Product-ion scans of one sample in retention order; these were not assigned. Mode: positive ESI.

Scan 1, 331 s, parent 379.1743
**HIGH (>50%)** 379.1784
**MID (10-50%)** 361.1690 315.1602 301.1406 319.1201 273.1474 301.1106 273.1108 333.1698 319.1579 287.1292 361.1295 343.1556 283.1320 304.1639 347.1102 255.1369 255.1003

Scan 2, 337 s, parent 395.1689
**HIGH (>50%)** 395.1721
**MID (10-50%)** 377.1590 317.1396 331.1550 299.1278 271.1316 289.1420 345.1301 363.1493 335.1508 349.1689 313.1440 359.1507 243.1008 285.1108 363.1044 201.0906 275.1249

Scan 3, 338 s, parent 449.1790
**HIGH (>50%)** 449.1845
**LOW (<10%)** 431.1682 417.1564 389.1611 371.1515 311.1292 387.1773 403.1767 353.1395 405.1460 385.1635 343.1561 357.1711 329.1397 431.2204 357.1306 399.1419 339.1595

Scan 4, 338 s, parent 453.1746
**HIGH (>50%)** 453.1786
**LOW (<10%)** 435.1638 375.1405 421.1509 393.1681 347.1490 315.1215 403.1442 343.1173 297.1104 339.1577 409.1472 357.1340 231.1001 407.1789 391.1740 257.1165 255.1008

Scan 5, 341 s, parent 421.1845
**HIGH (>50%)** 403.1761 343.1539 361.1638 389.1615 403.1295 357.1700 377.1555 389.1202 297.1459 329.1377 375.1399
**MID (10-50%)** 375.1838 361.1275 347.1511 343.1161 359.1465 385.1643 325.1418

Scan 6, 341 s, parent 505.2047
**HIGH (>50%)** 487.2040 473.1925 461.1703 381.1710
**MID (10-50%)** 459.2066 287.1277 473.1453 353.1396 461.2225 371.1493 245.1167 191.1066 321.1482 441.1934 339.1602 351.1586 163.0746 469.1844

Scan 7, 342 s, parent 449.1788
**HIGH (>50%)** 449.1840
**LOW (<10%)** 431.1679 389.1617 371.1496 403.1741 343.1536 417.1553 311.1263 329.1377 405.1468 353.1374 325.1429 413.1542 339.1574 283.1320 357.1292 385.1640 297.1106

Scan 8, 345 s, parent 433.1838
**HIGH (>50%)** 415.1745 373.1670 355.1544 369.1708 327.1582 387.1818 401.1662 389.1575 309.1490
**MID (10-50%)** 327.1213 341.1394 299.1273 313.1438 323.1275 337.1432 295.1327 281.1166 397.1640

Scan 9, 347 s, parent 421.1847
**HIGH (>50%)** 403.1766 343.1545 361.1275 357.1707 361.1592 377.1552 389.1642 297.1487 325.1432 389.1200 375.1779 315.1588 315.1268 343.1179 329.1402 375.1422
**MID (10-50%)** 311.1269 403.1273

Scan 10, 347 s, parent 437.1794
**HIGH (>50%)** 359.1524 405.1546 419.1676 377.1592 313.1446 341.1405 331.1555 299.1282 317.1404 391.1819 345.1352 327.1247 393.1484
**MID (10-50%)** 373.1625 387.1459 363.1447 243.1014 267.1386

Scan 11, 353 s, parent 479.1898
**HIGH (>50%)** 447.1673 461.1794 383.1494 401.1624 299.1279 373.1631 435.2085 443.1645 435.1518
**MID (10-50%)** 461.2252 419.1758 355.1539 383.1878 315.1240 387.1466 369.1349 327.1237 313.1432

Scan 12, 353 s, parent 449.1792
**HIGH (>50%)** 449.1833
**LOW (<10%)** 431.1640 371.1503 417.1538 343.1557 329.1391 389.1609 403.1722 385.1659 353.1395 325.1441 357.1353 405.1949 431.2198 301.1432 283.1329 405.1461 339.1596

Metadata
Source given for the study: environmental samples
Mass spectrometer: Q Exactive
Sample: material: deep seawater dissolved organic matter; setting: California Current Ecosystem, deep water (>500 m)
Data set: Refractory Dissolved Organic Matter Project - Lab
